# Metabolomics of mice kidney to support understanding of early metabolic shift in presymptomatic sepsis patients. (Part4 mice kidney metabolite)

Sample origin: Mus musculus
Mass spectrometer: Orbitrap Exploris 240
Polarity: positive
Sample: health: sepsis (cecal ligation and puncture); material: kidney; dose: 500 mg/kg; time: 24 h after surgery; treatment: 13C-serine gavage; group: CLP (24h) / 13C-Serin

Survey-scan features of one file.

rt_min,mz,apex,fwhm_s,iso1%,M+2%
6.09,280.129,2.5e6,3,15,-
6.10,300.199,1.8e6,4,37,-
6.11,274.213,2.6e6,3,12,-
6.11,294.145,2.5e6,3,14,-
6.11,247.165,2.2e6,3,-,-
6.14,263.142,5.2e6,3,13,-
6.14,146.118,3.7e6,3,-,-
6.14,235.111,3.2e6,3,10,-
6.14,86.096,2.6e6,3,-,-
6.15,203.139,3.2e6,3,10,-
6.15,159.065,3.0e6,4,7,-
6.16,188.071,1.9e7,3,14,1
6.16,205.097,1.1e7,3,13,-
6.17,316.212,1.9e7,3,18,-
6.17,231.170,1.6e7,3,12,1
6.17,229.155,9.4e6,4,11,1
6.17,302.219,4.7e6,3,14,-
6.17,295.165,2.7e6,3,17,-
6.18,247.165,5.4e6,3,12,-
6.20,237.123,9.2e6,3,14,-
6.20,267.134,7.8e6,3,13,-
6.20,155.154,5.7e6,3,10,-
6.20,473.761,1.9e6,3,52,-
6.20,166.086,1.7e6,3,-,-
6.21,146.118,1.1e7,3,7,-
6.21,300.201,6.6e6,3,10,-
6.21,283.175,6.2e6,3,13,-
6.21,86.096,4.8e6,3,6,-
6.23,246.170,2.7e6,3,12,-
6.23,599.391,1.6e6,3,34,-
6.24,509.794,2.1e6,3,57,-
6.26,217.155,1.3e7,3,11,-
6.26,261.127,5.3e6,3,13,-
6.26,263.142,2.6e6,3,-,-
6.26,277.118,1.8e6,3,17,-
6.26,295.129,1.7e6,3,-,-
6.27,274.176,1.9e6,3,14,-
6.27,296.158,1.8e6,3,-,-
6.27,239.137,1.7e6,3,-,-
6.28,378.248,2.2e6,3,39,-
6.30,275.160,1.6e6,3,14,-
6.32,302.208,3.0e6,3,13,-
6.32,441.788,1.8e6,3,56,-
6.32,358.207,1.5e6,3,-,-
6.33,231.170,4.5e7,3,12,1
6.33,217.155,1.3e7,3,11,-
6.33,253.152,3.9e6,3,11,-
6.33,461.334,3.1e6,3,-,-
6.33,267.134,2.8e6,3,17,-
6.33,308.161,1.9e6,3,18,-
6.33,483.316,1.7e6,3,-,-
6.34,601.854,1.9e6,3,72,-
6.35,237.123,1.2e7,3,12,-
6.35,259.105,2.5e6,3,-,-
6.35,130.159,2.2e6,3,8,-
6.35,120.081,1.8e6,3,-,-
6.36,456.743,6.8e6,3,50,-
6.36,114.091,6.5e6,3,7,-
6.37,344.228,7.5e6,3,17,3
6.37,327.202,2.5e6,3,16,-
6.37,627.590,2.0e6,3,46,-
6.37,598.393,1.9e6,3,29,-
6.37,299.700,1.6e6,3,38,-
6.37,486.244,1.5e6,3,46,-
6.38,265.155,3.2e6,3,14,-
6.38,565.305,1.5e6,3,93,-
6.42,180.102,1.7e7,3,11,-
6.42,120.081,5.8e6,3,8,-
6.43,302.208,2.9e6,5,16,-
6.43,263.142,2.4e6,3,-,-
6.43,324.189,1.6e6,4,15,-
6.44,104.070,2.2e6,5,-,-
6.45,295.165,2.6e6,3,-,-
6.45,512.300,2.5e6,3,80,-
6.45,767.947,1.5e6,3,97,-
6.46,234.133,1.2e8,3,11,1
6.46,256.116,2.9e7,3,11,1
6.46,104.071,1.2e7,2,5,-
6.46,489.242,5.9e6,3,21,-
6.46,202.107,2.6e6,3,-,-
6.46,216.123,2.5e6,3,-,-
6.46,272.089,1.7e6,3,-,-
6.48,245.186,1.1e7,3,14,-
6.48,388.254,9.3e6,3,21,4
6.48,658.360,2.9e6,3,65,-
6.49,276.134,2.6e6,3,15,-
6.50,559.672,4.6e6,3,92,-
6.50,420.006,1.6e6,3,54,-
6.52,295.165,3.2e6,3,14,-
6.52,227.175,2.6e6,4,13,-
6.52,492.818,1.8e6,3,49,-
6.53,265.155,2.1e7,3,15,-
6.53,243.170,6.2e6,3,13,-
6.53,287.137,2.1e6,3,-,-
6.53,387.260,1.9e6,4,-,-
6.53,787.955,1.6e6,3,90,-
6.54,386.719,1.6e6,3,39,-
6.55,274.176,2.7e6,3,-,-
6.56,263.142,6.9e6,3,11,4
6.56,522.290,3.1e6,3,89,-
6.56,485.327,1.9e6,3,54,-
6.57,233.150,2.2e6,3,-,-
6.58,231.170,1.7e7,3,12,-
6.58,432.281,4.6e6,3,19,-
6.58,304.166,3.8e6,3,17,-
6.58,251.139,2.3e6,3,15,-
6.58,253.152,1.8e6,3,-,-
6.58,132.102,1.6e6,3,-,-
6.59,243.170,5.2e6,3,13,-
6.60,245.186,3.4e7,3,13,1
6.60,267.168,3.7e6,3,13,-
6.60,86.096,2.3e6,3,-,-
6.60,489.365,2.3e6,3,-,-
6.62,274.176,3.7e6,3,13,-
6.62,336.192,1.8e6,3,20,-
6.63,233.150,3.7e6,3,12,-
6.63,255.132,1.6e6,3,-,-
6.64,671.446,1.8e6,3,39,-
6.65,377.146,2.2e6,3,19,-
6.65,212.118,1.6e6,3,-,-
6.66,476.307,2.8e6,3,24,-
6.66,328.223,1.6e6,3,-,-
6.67,316.223,3.3e6,5,17,4
6.67,238.099,3.3e6,3,14,33
6.67,483.762,2.4e6,3,63,-
6.69,245.186,2.9e7,3,13,1
6.69,217.155,1.2e7,3,11,-
6.69,430.244,6.3e6,3,25,-
6.69,219.113,3.8e6,3,14,48
6.69,202.086,3.6e6,3,-,-
6.69,267.168,3.1e6,3,14,-
6.69,239.137,2.5e6,3,11,-
6.69,146.117,2.1e6,3,7,-
6.69,86.096,1.8e6,3,-,-
6.69,489.365,1.6e6,3,-,-
6.69,267.134,1.5e6,3,-,-
6.70,243.170,2.6e6,5,13,-
6.73,247.165,5.6e6,3,11,-
6.73,257.150,2.1e6,3,13,-
6.73,520.332,1.9e6,3,25,-
6.73,269.147,1.6e6,3,10,-
6.74,318.181,2.6e6,3,-,-
6.75,263.142,4.4e6,3,10,-
6.76,251.139,5.6e6,3,14,-
6.76,273.121,1.7e6,3,-,-
6.77,279.170,1.4e7,3,16,-
6.77,566.352,2.1e6,3,67,-
6.77,301.152,1.8e6,3,-,-
6.78,677.379,2.7e6,3,65,-
6.78,362.208,2.0e6,3,-,-
6.78,281.150,1.8e6,3,-,-
6.78,564.360,1.7e6,3,23,-
6.81,401.276,3.4e6,3,18,-
6.82,277.157,6.1e6,3,13,-
6.82,330.239,2.3e6,3,17,-
6.82,318.181,2.2e6,3,17,-
6.83,559.984,2.2e6,3,91,-
6.84,170.118,3.6e6,3,9,-
6.84,210.110,2.1e6,3,-,-
6.84,714.902,1.9e6,3,88,-
6.84,604.010,1.9e6,3,101,-
6.87,279.170,9.6e6,5,17,1
6.87,472.313,4.9e6,3,23,-
6.87,172.133,2.0e6,5,10,-
6.87,350.208,1.7e6,5,23,-
6.91,159.065,5.8e6,3,8,-
6.91,236.113,4.4e6,3,10,-
6.91,267.132,1.9e6,3,-,-
6.92,245.186,4.7e7,4,14,1
6.92,217.107,5.8e6,3,10,-
6.92,489.365,3.1e6,3,27,-
6.92,146.118,3.1e6,3,-,-
6.92,309.181,2.3e6,5,16,-
6.92,313.155,1.6e6,3,-,-
6.93,267.168,6.7e6,4,13,-
6.94,318.181,2.3e6,5,22,-
6.94,502.786,2.0e6,3,58,-
6.94,733.085,1.9e6,3,118,-
6.97,279.170,6.9e6,4,17,2
6.98,435.240,4.0e6,3,45,-
6.98,415.292,3.0e6,3,21,-
7.01,618.888,3.8e6,3,65,-
7.02,318.181,2.3e6,3,17,-
7.04,277.158,7.6e6,3,13,-
7.04,625.896,1.5e6,3,57,-
7.09,540.304,3.9e6,3,55,-
7.11,259.202,4.2e7,5,15,1
7.11,517.396,2.9e6,4,32,-
7.11,146.118,1.6e6,5,-,-
7.12,241.204,2.9e6,3,33,-
7.13,281.184,8.9e6,4,13,-
7.14,159.065,2.3e6,5,-,-
7.14,593.329,2.2e6,3,33,-
7.15,352.160,2.5e7,3,16,3
7.15,275.113,1.3e7,3,13,-
7.15,357.116,4.9e6,3,16,-
7.18,209.201,6.4e6,3,14,-
7.22,251.185,2.8e6,5,14,-
7.23,293.186,1.1e7,3,17,-
7.23,218.211,4.2e6,3,14,-
